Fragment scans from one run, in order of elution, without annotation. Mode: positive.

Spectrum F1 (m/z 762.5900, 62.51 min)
184.0150:100 184.9772:25 186.0089:10 577.5500:32 621.6371:12

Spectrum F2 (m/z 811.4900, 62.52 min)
184.0259:29 339.9669:15 417.4332:46 418.4404:29 419.4492:42 435.4353:99 436.4548:71 437.4443:100 630.6505:25 631.6605:17 751.5476:27 752.5676:15 793.7841:21 794.5140:40

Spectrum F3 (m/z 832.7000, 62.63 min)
184.0087:100 184.9935:19 185.9958:6 355.1000:3 561.5574:3 647.6412:4 691.6209:20 706.6396:7 745.5782:5 773.5248:8 774.6024:3

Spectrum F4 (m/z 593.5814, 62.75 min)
141.0630:20 155.0881:19 169.1109:18 183.1239:31 197.1286:31 211.2061:22 225.1496:25 239.1744:23 281.2211:55 297.2281:28 309.2849:26 319.3215:44 337.2831:100 584.8477:31

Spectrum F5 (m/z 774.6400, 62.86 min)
184.0330:100 185.0177:3 385.2686:6 390.2745:15 589.5767:4 633.6004:14 731.5190:9 756.5260:4

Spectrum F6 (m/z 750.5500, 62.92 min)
184.0244:10 185.0724:4 359.3304:6 361.2526:15 364.2474:100 365.1974:8 366.2475:4 387.2787:40 390.2625:56 392.2914:21 609.5550:19 626.5522:8 707.5935:4 732.6218:33

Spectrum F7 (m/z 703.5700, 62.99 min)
183.9919:100 339.2552:4 340.3549:5 364.2285:17 365.2381:15 685.5848:19

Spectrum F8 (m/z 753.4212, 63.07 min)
339.9643:14 361.2837:52 362.2363:29 364.2412:25 365.3122:15 379.3578:80 389.2997:6 390.2674:14 392.2410:100 393.2747:97 612.5721:30 710.6176:8 735.6027:41 736.4240:37

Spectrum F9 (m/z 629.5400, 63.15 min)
201.0758:4 203.0958:4 267.2701:6 271.1924:13 289.2258:8 327.2688:4 339.3507:3 341.2811:100 342.2710:41 343.2648:26 345.2562:29 555.5695:4 611.5146:6 612.6123:3

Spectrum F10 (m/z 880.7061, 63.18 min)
183.9874:100 283.0205:9 286.9486:14 579.5450:26 581.5970:7 599.4828:6 607.5733:16 621.4866:24 739.7330:10 793.5502:11 821.6552:38 837.7084:13 862.6635:6 863.6910:6

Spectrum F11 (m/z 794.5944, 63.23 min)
184.0258:100 495.4520:4 521.5064:7 522.4967:4 523.4875:16 535.5706:3 549.5494:7 609.6796:3 614.7111:8 648.7460:3 653.5976:67 670.6815:5 735.5626:24 794.6056:11

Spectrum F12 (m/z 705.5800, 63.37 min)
184.0110:100 184.9355:8 579.3729:19 687.7037:11

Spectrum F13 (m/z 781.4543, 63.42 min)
183.9885:8 339.9506:13 389.3750:40 392.2571:8 393.3336:7 407.3853:100 509.4714:10 510.4576:10 627.5232:5 640.5775:8 656.7100:5 721.4810:16 722.5645:13 764.2404:39

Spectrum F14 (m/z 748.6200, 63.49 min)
184.0029:100 185.0361:12 186.0203:5 364.2310:95 385.2486:33 390.3109:7 563.6161:5 607.5877:22 730.5652:18

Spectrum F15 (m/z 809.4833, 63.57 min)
184.0347:34 339.9584:11 417.4233:49 435.4294:100 537.4825:8 538.5327:6 625.5627:12 626.5445:11 628.8363:5 684.7631:10 685.7828:10 749.5616:75 750.5593:63 792.3234:31

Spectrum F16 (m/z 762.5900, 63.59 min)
184.0284:100 184.9954:26 185.9978:10 378.2313:3 577.5457:38 621.6935:5

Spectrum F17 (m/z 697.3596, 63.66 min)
305.2929:6 311.2794:7 312.3136:3 323.2849:45 340.0099:11 573.4509:8 599.5607:9 678.7273:40 679.7047:100 680.3681:43

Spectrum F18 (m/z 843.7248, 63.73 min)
184.0285:100 184.9305:5 459.2549:8 505.2533:14 506.2822:4 658.6905:4 784.6436:4 785.6061:4 825.7404:37 826.6968:6

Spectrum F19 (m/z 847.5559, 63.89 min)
184.0023:100 185.0204:20 321.9958:8 473.4910:50 491.5154:71 550.5423:6 575.5546:7 576.5983:9 662.6610:40 747.5652:6 787.7437:7 828.7812:11 829.6948:17 830.6009:15

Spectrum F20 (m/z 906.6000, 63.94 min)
184.0318:100 577.5801:11 594.5387:10 605.6055:25 606.5444:11 607.5982:18 633.6060:10 635.7468:10 646.6381:27 770.7081:15 821.6869:10 847.8193:30 888.8033:17 889.7104:21

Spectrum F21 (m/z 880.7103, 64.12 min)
184.0139:52 197.0659:20 237.0898:9 263.1250:6 282.9961:6 287.0486:12 561.6262:6 579.5080:20 607.6319:13 621.4941:19 713.5645:6 793.5907:7 821.6874:22 863.6783:100

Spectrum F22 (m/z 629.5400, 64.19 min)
163.1259:4 203.1239:3 267.2153:5 271.2192:8 289.2094:6 327.1851:4 341.2780:100 342.2835:37 343.2899:22 345.2588:24 555.5080:3 611.5631:5

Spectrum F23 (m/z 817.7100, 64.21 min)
183.9998:100 184.9909:6 495.5056:6 496.4974:6 550.4487:5 632.5866:23 676.6366:8 703.5352:3 758.5798:13 759.6125:15 799.7188:14 800.7188:10 801.6013:7

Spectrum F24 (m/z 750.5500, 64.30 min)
184.0157:8 359.2373:4 361.2570:13 364.2476:100 365.2484:9 366.3078:3 387.2737:42 390.2732:53 392.2878:22 609.5610:16 626.6371:4 707.5748:4 732.5543:30

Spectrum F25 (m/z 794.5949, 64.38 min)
184.0494:100 494.5274:16 495.4869:23 521.5157:39 522.5101:21 523.4933:96 535.5280:16 537.5632:12 549.5551:35 551.5546:13 577.6135:13 653.6914:73 735.5827:39 777.7184:21

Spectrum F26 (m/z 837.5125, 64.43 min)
184.0249:3 339.9404:9 445.4730:51 463.4761:100 651.5484:3 652.5593:25 777.6432:7 778.6373:23 819.8914:4 820.5342:11

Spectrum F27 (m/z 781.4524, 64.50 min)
183.9847:10 339.9429:14 389.3486:42 392.2671:17 393.2472:13 407.3690:100 421.2523:8 627.6251:12 640.5720:19 657.6514:8 721.4755:20 722.4651:30 763.7971:24 764.4713:32

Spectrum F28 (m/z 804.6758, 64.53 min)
183.9624:100 184.8995:3 522.5077:14 533.4506:6 605.5350:35 619.5574:6 663.7225:4 745.4857:8 786.7229:12

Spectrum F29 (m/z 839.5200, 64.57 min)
339.9602:12 445.4731:53 446.4911:39 447.4865:45 463.4919:90 464.5131:77 465.4989:100 565.5516:9 654.6052:62 658.7640:18 779.6615:23 780.6871:24 821.5801:19 822.5190:32

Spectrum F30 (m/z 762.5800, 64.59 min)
184.0015:100 185.0021:25 186.0151:10 577.5441:35 621.5690:4

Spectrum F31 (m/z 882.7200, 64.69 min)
183.9878:100 283.0473:21 535.5337:11 536.5012:10 537.5842:12 600.6022:12 621.6151:14 622.5182:66 623.6019:37 795.6208:16 823.7644:11 847.7634:9 864.4892:16 865.7154:46

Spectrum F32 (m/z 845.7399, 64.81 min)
184.0174:100 184.9792:7 507.2830:8 546.5538:12 547.5720:10 548.5596:16 573.5303:14 574.5164:29 576.5790:6 604.6807:9 660.6416:20 719.6270:7 827.7212:22 828.7881:39

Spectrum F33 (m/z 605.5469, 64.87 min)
135.0791:8 137.0512:4 149.1569:5 165.0673:5 247.2066:22 249.2249:9 265.2030:100 266.2175:13 267.2297:41 321.2540:23 341.3622:12 531.5329:21 549.4537:9 587.6159:6

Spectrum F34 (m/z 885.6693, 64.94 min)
184.0717:98 185.0756:11 283.0164:38 603.5315:6 885.6647:100

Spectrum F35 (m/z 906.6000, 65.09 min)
184.0817:32 311.2529:8 561.5316:22 577.6019:6 607.6464:14 633.7496:15 646.5986:18 649.5596:9 723.8679:7 770.6413:15 821.6685:13 847.7897:100 888.8350:11 889.8181:12

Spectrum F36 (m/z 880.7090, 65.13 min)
183.9996:100 282.9597:13 286.9575:36 535.5630:22 579.5725:67 580.6672:14 599.5594:15 607.6126:51 621.5175:70 793.5668:19 821.7151:92 862.8574:19 863.7897:29 880.6985:45

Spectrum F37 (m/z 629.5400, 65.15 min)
163.0776:3 267.2311:6 271.2116:9 289.2492:7 327.2602:3 341.2848:100 342.2831:41 343.2903:25 345.2717:27 555.5820:3

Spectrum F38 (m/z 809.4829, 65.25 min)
184.0061:32 417.4068:30 435.3825:94 535.4782:13 536.5086:31 537.5033:29 538.5656:44 550.5192:21 625.5883:13 626.5336:17 749.5323:83 750.5506:100 791.7869:13 792.5187:21

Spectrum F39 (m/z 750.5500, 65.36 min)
183.9897:5 266.2451:3 359.2546:7 361.2476:13 364.2297:100 365.2350:7 366.2234:3 387.2692:45 390.2510:58 392.2287:22 609.5466:15 626.5723:4 707.5943:4 732.5670:32

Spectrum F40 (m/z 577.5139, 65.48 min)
135.0351:3 149.0357:2 151.0453:2 237.2544:3 239.1553:15 247.1974:6 265.2011:30 313.1927:2 321.2429:9 503.4713:6 521.4781:2 559.5078:3 569.1053:3 577.5073:100

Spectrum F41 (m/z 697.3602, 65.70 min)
305.2804:8 311.2456:7 312.3375:3 323.2841:75 339.9545:13 573.6304:10 599.6040:12 641.5656:6 678.7698:16 680.1419:100

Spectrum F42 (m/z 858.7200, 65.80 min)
184.0202:100 184.9165:8 282.9950:25 549.5440:29 559.5189:22 561.4727:13 573.5308:14 577.5204:13 587.5731:21 599.5674:17 603.5746:14 673.5825:9 717.7430:8 841.7777:49

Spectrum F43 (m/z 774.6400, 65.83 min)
184.0071:100 185.0230:4 385.2872:5 390.2332:18 589.5604:4 633.5739:15 731.5148:12 756.5669:4

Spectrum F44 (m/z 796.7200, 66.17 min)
183.9970:19 495.4633:19 496.4525:50 497.4561:47 522.4788:46 523.4728:76 524.4782:45 525.4780:48 549.5152:18 550.5162:70 551.4950:100 578.5356:18 579.5413:27 779.6959:27

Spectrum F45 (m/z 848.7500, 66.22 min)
547.5032:17 548.5117:48 549.5060:68 550.5125:18 551.5212:21 574.5508:8 575.5552:39 576.5360:69 577.5367:100 602.5402:13 603.5506:21 605.5466:9 830.7761:7 831.7805:53

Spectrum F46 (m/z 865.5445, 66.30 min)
339.9713:12 473.4953:57 491.4865:100 806.6753:6 847.7456:5 848.5430:12

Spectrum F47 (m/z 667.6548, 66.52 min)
283.2260:22 284.2278:17 309.2866:15 310.2998:12 451.9464:9 542.6276:9 543.5436:38 544.6231:36 554.3386:8 610.5807:19 611.4212:39 649.6257:100 650.7343:8 658.9194:46

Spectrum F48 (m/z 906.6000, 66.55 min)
183.9643:10 577.6245:5 578.5983:6 605.5262:17 607.6788:7 624.6633:6 646.6335:29 650.3182:8 770.5588:5 782.5833:5 821.6107:9 847.7106:100 888.7742:13 889.8275:9

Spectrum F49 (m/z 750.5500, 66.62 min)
183.9796:8 266.3060:3 359.2546:6 361.2325:15 364.2283:100 365.2518:7 386.2297:3 387.2502:52 390.2592:62 392.2651:27 609.6428:21 626.6409:8 707.5564:6 732.5497:35

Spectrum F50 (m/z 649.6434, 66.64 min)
141.1415:32 211.2684:38 225.0947:36 253.1030:35 267.2550:34 297.3133:44 337.3882:44 339.3081:86 367.3172:49 375.3664:65 393.3937:81 593.4072:59 631.7020:100 632.7411:56

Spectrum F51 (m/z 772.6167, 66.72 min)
184.0234:100 184.9191:4 434.2748:4 459.2911:4 504.3627:3 600.6016:4 631.6026:28 713.6293:4 729.5228:20 730.6492:4 754.6258:3

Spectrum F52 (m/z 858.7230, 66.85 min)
184.0087:100 184.9989:4 283.0324:14 537.4967:25 577.6264:5 585.5107:4 594.5153:4 599.6068:11 601.5466:3 673.6117:4 717.7758:3 823.8869:5 840.9820:3 841.7578:14

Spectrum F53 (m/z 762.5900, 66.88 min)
184.0171:100 185.0124:24 186.0057:10 378.2497:4 577.5355:44 744.7713:4

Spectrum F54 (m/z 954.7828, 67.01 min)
287.0322:12 351.2473:10 607.5493:8 609.5406:95 625.5585:28 626.6035:63 630.7400:8 654.6714:12 671.5827:51 672.5601:83 673.4571:25 697.5771:74 818.7047:12 937.7408:100

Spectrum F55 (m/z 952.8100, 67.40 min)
603.5248:7 604.5600:22 605.5837:20 651.5485:8 652.5645:30 653.5668:38 917.7990:5 935.8132:100

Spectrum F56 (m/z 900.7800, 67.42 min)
551.5531:4 552.6037:7 553.5126:7 577.5179:11 578.5798:31 579.5763:31 600.5789:3 601.5461:53 603.5526:18 625.5192:4 626.5565:15 627.5948:21 865.9189:6 883.8254:100

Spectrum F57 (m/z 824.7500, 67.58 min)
523.4915:32 524.4893:91 525.4919:89 549.5143:24 550.5175:87 551.5098:100 552.5132:8 553.5045:9 577.5385:19 578.5398:76 579.5208:98 580.2148:4 807.7458:26

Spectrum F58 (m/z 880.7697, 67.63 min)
311.2113:5 535.5380:100 597.5125:39 598.5317:39 599.5089:9 600.4973:5 609.5309:15 621.5524:8 623.5192:20 624.5797:4 625.5395:15 626.5689:19 821.6889:12 863.7858:52

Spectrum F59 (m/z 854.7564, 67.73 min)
311.2298:4 509.5244:100 549.5700:5 571.4958:44 572.4869:24 573.5134:5 597.5162:51 598.4916:17 599.5212:35 600.5471:17 609.5522:14 625.5585:7 626.5203:4 837.7935:36

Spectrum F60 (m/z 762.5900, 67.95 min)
184.0014:100 185.0232:24 186.0080:8 378.3116:3 577.5547:37 621.6220:4

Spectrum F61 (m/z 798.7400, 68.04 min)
459.2578:5 460.2514:5 523.5181:24 524.4925:89 525.5070:100 551.5386:14 552.5281:52 553.5193:67 739.5391:3

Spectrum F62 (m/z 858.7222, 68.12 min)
183.9962:100 282.9449:20 509.5808:7 510.4874:16 511.4993:12 576.6751:9 577.5073:7 599.5962:14 601.5527:48 602.5363:36 613.5612:12 839.8001:11 840.7994:15 841.8334:60

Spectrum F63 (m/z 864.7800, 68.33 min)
563.5424:26 564.5573:86 565.5576:100 577.5674:24 578.5624:64 579.5726:70 589.5854:13 590.5629:45 591.5601:63 592.5802:9 593.5681:13 604.5775:13 605.5753:15 847.8240:50

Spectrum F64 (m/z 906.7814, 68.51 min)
574.5795:9 604.6065:9 605.6509:35 606.5746:35 607.5714:35 622.6290:9 623.4954:20 624.6005:13 625.5883:10 647.5967:15 649.5302:100 650.4937:26 847.7001:15 889.8578:30

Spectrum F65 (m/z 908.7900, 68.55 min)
283.0543:5 286.9927:2 580.6375:4 604.6320:4 625.5272:18 626.5996:43 627.5569:3 647.6086:3 648.5146:7 649.6368:16 650.5620:3 651.6067:3 891.8223:6 908.8022:100

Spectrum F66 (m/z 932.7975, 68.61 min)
286.9634:54 600.5550:25 627.6698:11 628.4824:17 647.6924:12 648.6357:25 649.6330:100 650.6487:38 651.7056:10 661.6866:11 673.5923:15 675.6430:10 676.6807:35 915.9250:22

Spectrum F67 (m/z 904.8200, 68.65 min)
603.5845:24 604.5951:89 605.5814:100 887.8566:34

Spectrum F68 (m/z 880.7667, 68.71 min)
577.5533:10 578.5511:8 579.5636:23 580.5468:25 581.5254:14 595.5112:9 599.5219:71 605.5771:8 606.5888:11 607.6157:11 623.5194:100 625.5386:30 821.6959:9 863.8051:16

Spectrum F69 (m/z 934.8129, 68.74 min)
283.0233:17 286.9293:15 311.1890:8 587.6581:10 589.6802:100 635.6056:16 649.5400:14 650.5867:20 651.5806:37 652.5540:35 653.6776:9 674.5874:49 675.6140:29 917.9108:93

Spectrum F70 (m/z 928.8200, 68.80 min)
601.5408:16 603.5596:29 605.6037:10 606.5981:29 607.5948:25 626.5916:9 627.5610:12 628.5417:7 629.5773:81 631.6637:11 654.6396:4 655.5955:6 893.8605:8 911.8474:100

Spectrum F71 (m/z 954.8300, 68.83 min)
605.6031:7 606.5968:20 607.5868:19 651.5728:4 652.5466:12 653.5739:23 654.5804:14 655.5954:16 919.8792:4 937.8732:100

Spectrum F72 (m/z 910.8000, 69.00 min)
135.1064:3 137.0023:4 184.0715:20 201.1611:4 265.0044:6 283.0168:100 284.0210:15 313.2495:12 314.2566:6 341.3008:8 605.5270:5 627.5332:4 628.5267:9 650.5094:10

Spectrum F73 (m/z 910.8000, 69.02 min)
283.0362:19 564.5786:13 565.5282:13 580.5040:11 625.5017:8 626.5548:21 627.5518:20 628.6219:15 649.6351:16 650.6245:100 651.5883:10 654.6999:8 892.8773:12 893.8714:21

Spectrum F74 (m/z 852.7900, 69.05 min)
550.5398:5 551.5602:25 552.5542:57 553.5291:50 577.5742:31 578.5669:100 579.5261:95 580.2341:5 606.5728:4 607.5805:5 834.8411:4 835.8192:13

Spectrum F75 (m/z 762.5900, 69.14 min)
184.0206:100 184.9922:28 186.0068:12 577.5700:26 744.7222:3

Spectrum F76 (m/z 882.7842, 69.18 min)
138.1117:16 184.0719:38 239.0364:16 521.2639:16 577.5103:28 578.5198:91 599.4914:25 600.4993:100 603.5174:16 604.5329:40 626.5132:33 627.5146:16 638.5798:16 759.5469:17

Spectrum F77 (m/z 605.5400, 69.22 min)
135.0263:9 149.0871:7 151.0923:7 247.2026:20 249.2444:8 265.2021:100 266.2094:24 267.2266:43 293.3340:10 321.2562:27 322.3788:6 323.2803:7 341.3004:16 531.5565:21

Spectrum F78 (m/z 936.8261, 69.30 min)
282.9572:9 589.5986:34 591.7318:9 637.7008:20 651.6595:22 653.6556:8 654.6033:19 655.7900:8 665.8110:8 676.6284:36 677.6955:26 918.9043:8 919.8533:100 920.9515:7

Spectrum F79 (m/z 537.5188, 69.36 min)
141.0880:9 155.1393:11 169.1394:8 225.1761:26 239.2424:17 263.2870:16 281.1959:81 282.1286:14 297.2617:21 504.1195:41 505.2000:9 519.3435:29 520.1538:100 521.1562:45

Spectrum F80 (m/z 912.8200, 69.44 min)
283.0763:48 563.7833:15 606.7527:17 627.5999:40 628.6425:70 629.7084:22 630.6303:45 631.7155:9 651.7450:16 652.6366:100 653.6462:10 800.8908:10 894.9248:65 895.9695:73

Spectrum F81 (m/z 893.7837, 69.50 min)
313.2379:14 369.2528:5 563.5751:100 579.6331:5 580.5780:3 592.5953:3 593.5851:7 594.6086:5 611.5710:50 637.5923:6 651.5679:28 653.5920:18 875.8472:9 876.8458:4

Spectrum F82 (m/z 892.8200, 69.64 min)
577.5760:13 578.5452:44 579.5535:44 591.5812:38 592.5796:91 593.5843:100 604.5790:24 605.5898:32 606.5897:13 607.6573:15 618.6031:28 619.6146:37 875.8398:42 892.8209:17

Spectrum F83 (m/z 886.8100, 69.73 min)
282.9779:8 537.5779:9 538.5365:22 539.5535:19 587.5447:5 589.5729:5 612.6067:9 613.5974:10 626.6175:6 627.5813:8 628.5615:3 629.6381:3 868.8939:6 869.8340:100

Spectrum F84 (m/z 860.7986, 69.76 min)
184.0718:100 185.0752:18 186.0765:6 236.0266:4 283.0165:23 578.5179:4

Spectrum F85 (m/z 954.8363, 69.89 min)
315.2141:5 605.5881:32 608.6815:7 609.5917:6 627.6249:3 633.6071:8 653.5943:34 655.6024:27 681.6169:3 937.8586:100

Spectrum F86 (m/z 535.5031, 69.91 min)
123.1293:15 135.0428:15 155.0699:12 163.0808:13 219.1518:13 225.1992:16 263.2356:16 269.1660:14 281.1985:46 289.2342:47 307.2682:100 503.1643:13 519.0210:45 535.4992:25

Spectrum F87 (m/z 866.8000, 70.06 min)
553.5547:19 564.5374:38 565.5560:60 566.5548:77 567.5623:82 577.5743:16 578.5618:65 579.5615:81 580.5760:25 581.5807:30 591.5654:22 592.5626:76 593.5795:100 849.8053:36

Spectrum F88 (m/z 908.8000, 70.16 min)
578.5854:45 579.6021:28 580.6028:30 605.5860:35 606.5353:53 607.5944:100 608.5928:79 609.5923:61 625.6018:26 626.6492:28 627.6133:41 635.6480:28 649.5428:43 891.8983:62

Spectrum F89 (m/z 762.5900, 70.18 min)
184.0084:100 184.9867:32 186.0153:10 378.2951:4 577.5767:31

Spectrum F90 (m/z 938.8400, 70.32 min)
282.9905:12 313.3552:11 591.7627:16 592.7286:35 593.6044:35 607.6134:10 608.5618:9 652.6816:11 653.6445:23 654.6744:37 656.6044:10 678.6639:35 920.8822:22 921.9542:100

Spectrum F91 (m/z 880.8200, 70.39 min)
551.5583:8 552.5400:21 553.5335:20 577.5560:20 578.5747:73 579.5692:91 580.5691:51 581.5652:55 605.5922:22 606.5991:83 607.5726:100 608.2496:3 863.8397:21

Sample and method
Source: Homo sapiens
Instrument: LTQ Orbitrap Velos
Study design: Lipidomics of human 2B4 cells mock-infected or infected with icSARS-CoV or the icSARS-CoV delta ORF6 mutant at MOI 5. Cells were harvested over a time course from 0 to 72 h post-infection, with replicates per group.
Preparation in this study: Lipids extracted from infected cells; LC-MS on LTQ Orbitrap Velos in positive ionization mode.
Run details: method: lipidomics, positive ionization, LTQ Orbitrap Velos; dose: MOI 5; treatment: icSARS-CoV delta ORF6 mutant infection; strain: 2B4; material: cells; time: 72 h post-infection
Data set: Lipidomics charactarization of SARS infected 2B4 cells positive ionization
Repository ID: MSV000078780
